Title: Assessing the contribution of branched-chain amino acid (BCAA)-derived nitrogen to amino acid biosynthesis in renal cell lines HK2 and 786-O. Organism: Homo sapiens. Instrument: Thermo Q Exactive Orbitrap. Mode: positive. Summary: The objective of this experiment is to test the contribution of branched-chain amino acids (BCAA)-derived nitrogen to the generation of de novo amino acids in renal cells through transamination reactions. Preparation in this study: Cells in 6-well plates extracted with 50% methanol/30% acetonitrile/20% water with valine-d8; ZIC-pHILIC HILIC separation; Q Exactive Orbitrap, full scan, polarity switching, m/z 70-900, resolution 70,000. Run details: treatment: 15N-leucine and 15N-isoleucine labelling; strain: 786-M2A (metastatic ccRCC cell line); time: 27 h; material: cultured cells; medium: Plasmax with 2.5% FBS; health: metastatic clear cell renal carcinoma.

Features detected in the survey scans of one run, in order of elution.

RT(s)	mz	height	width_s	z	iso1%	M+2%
1276	482.403	3.3e5	18	1	29	-
1276	540.445	1.9e5	14	-	-	-
1276	254.173	1.9e5	28	-	-	-
1276	169.122	9.3e4	209	-	-	-
1277	438.377	4.7e5	13	1	24	-
1277	332.161	2.2e5	18	-	-	-
1277	496.419	1.8e5	16	-	-	-
1277	212.125	1.2e5	16	-	-	-
1277	343.294	1.1e5	18	-	-	-
1277	293.221	9.0e4	21	-	-	-
1278	316.187	9.9e5	21	1	21	-
1278	260.221	5.7e5	18	-	-	-
1278	452.393	2.8e5	13	-	-	-
1278	282.203	2.1e5	16	-	-	-
1278	154.122	1.4e5	30	-	-	-
1278	132.065	8.6e4	61	-	-	-
1280	394.351	5.1e5	12	1	21	-
1280	380.336	3.3e5	16	-	-	-
1280	176.989	1.7e5	9	-	-	-
1280	313.190	1.6e5	18	-	-	-
1280	329.024	1.0e5	32	-	-	-
1280	226.179	9.4e4	40	-	-	-
1280	267.171	8.7e4	25	-	-	-
1280	212.164	8.7e4	59	-	-	-
1281	251.175	4.0e5	45	-	-	-
1281	220.132	2.2e5	21	-	-	-
1281	212.086	1.6e5	23	-	-	-
1281	161.096	1.3e5	36	-	-	-
1281	234.185	1.3e5	23	-	-	-
1281	177.112	1.3e5	250	-	-	-
1281	330.216	1.1e5	23	-	-	-
1281	272.185	9.2e4	97	-	-	-
1281	224.164	9.0e4	35	-	-	-
1281	249.184	8.3e4	72	-	-	-
1281	227.175	8.2e4	110	-	-	-
1282	98.984	1.1e6	37	-	-	-
1282	408.367	2.9e5	16	-	-	-
1282	326.208	2.4e5	14	-	-	-
1282	237.195	2.3e5	35	-	-	-
1282	336.310	1.9e5	17	-	-	-
1282	230.247	1.7e5	14	-	-	-
1282	212.105	1.7e5	62	-	-	-
1282	328.988	8.7e4	13	-	-	-
1284	350.325	3.2e5	16	1	32	-
1284	247.226	1.4e5	16	-	-	-
1284	227.200	1.1e5	36	-	-	-
1284	199.179	1.1e5	40	-	-	-
1285	364.341	2.3e5	17	-	-	-
1285	209.164	1.5e5	30	-	-	-
1285	319.283	9.6e4	17	-	-	-
1286	338.265	7.8e5	13	1	18	-
1286	238.179	2.0e5	32	-	-	-
1286	196.169	1.3e5	26	-	-	-
1286	354.239	9.8e4	10	-	-	-
1286	236.164	9.2e4	30	-	-	-
1288	180.101	1.6e5	44	-	-	-
1288	306.299	1.1e5	16	-	-	-
1288	228.195	1.1e5	26	-	-	-
1288	235.180	9.3e4	30	-	-	-
1289	290.185	3.8e5	19	-	-	-
1289	244.226	2.2e5	17	-	-	-
1289	208.169	1.7e5	21	-	-	-
1289	292.283	1.2e5	16	-	-	-
1289	327.027	1.1e5	180	-	-	-
1290	258.278	2.3e5	14	-	-	-
1290	123.964	8.4e4	103	-	-	-
1290	127.075	8.3e4	31	-	-	-
1291	279.158	1.1e6	38	-	-	-
1291	301.140	1.8e5	21	-	-	-
1291	272.257	1.5e5	16	-	-	-
1291	221.153	1.0e5	32	-	-	-
1291	278.210	8.7e4	21	-	-	-
1293	344.315	2.4e5	12	-	-	-
1293	85.051	1.7e5	94	-	-	-
1293	205.085	1.7e5	26	-	-	-
1293	366.296	1.4e5	12	-	-	-
1293	168.123	1.2e5	98	-	-	-
1293	315.252	1.1e5	18	-	-	-
1293	306.245	1.0e5	13	-	-	-
1293	326.991	8.5e4	116	-	-	-
1294	98.984	9.6e5	28	-	-	-
1294	298.273	8.3e4	14	-	-	-
1295	130.966	1.5e5	80	-	-	-
1296	212.127	1.3e5	27	-	-	-
1296	247.180	1.0e5	24	-	-	-
1298	202.180	3.8e5	92	-	-	-
1298	228.231	1.2e5	24	-	-	-
1298	186.185	9.9e4	24	-	-	-
1299	200.200	2.1e5	26	-	-	-
1299	214.216	8.3e4	14	-	-	-
1300	220.169	9.0e5	18	1	15	-
1302	121.966	1.8e5	105	-	-	-
1303	144.986	8.9e4	68	-	-	-
1303	222.184	8.3e4	19	-	-	-
1304	419.314	1.6e5	26	-	-	-
1306	212.086	1.2e5	76	-	-	-
1307	144.976	9.8e4	75	-	-	-
1307	128.143	8.3e4	24	-	-	-
1308	181.169	1.2e5	31	-	-	-
1311	338.340	1.7e5	16	-	-	-
1313	195.185	8.7e4	19	-	-	-
1316	189.997	1.4e5	125	-	-	-
1320	144.988	1.0e5	83	-	-	-
1320	329.024	8.6e4	13	-	-	-
1321	98.984	9.2e5	8	-	-	-
1324	385.316	9.4e4	59	-	-	-
1325	372.231	3.3e5	23	1	32	-
1328	151.032	1.0e6	41	1	10	5
1329	98.984	8.2e5	10	-	-	-
1338	83.060	1.1e6	55	-	-	-
1339	98.984	8.4e5	14	-	-	-
1347	212.063	8.4e4	32	-	-	-
1355	98.984	8.2e5	26	-	-	-
1364	144.976	9.2e4	32	-	-	-
1371	358.215	1.6e5	40	-	-	-
1376	144.976	1.1e5	62	-	-	-
1379	212.105	9.1e4	44	-	-	-
1380	315.299	1.6e5	34	-	-	-
1382	212.127	8.8e4	100	-	-	-
1386	98.984	8.1e5	30	-	-	-
1399	144.976	9.6e4	25	-	-	-
1414	101.071	9.0e5	123	-	-	-
1417	304.299	9.9e5	34	1	23	5
1440	101.071	9.5e5	16	-	-	-
1441	98.984	7.5e5	52	-	-	-
1452	212.084	9.5e4	60	-	-	-
1453	144.976	1.1e5	51	-	-	-
1469	84.044	9.9e5	225	-	-	-
1471	98.984	6.8e5	10	-	-	-
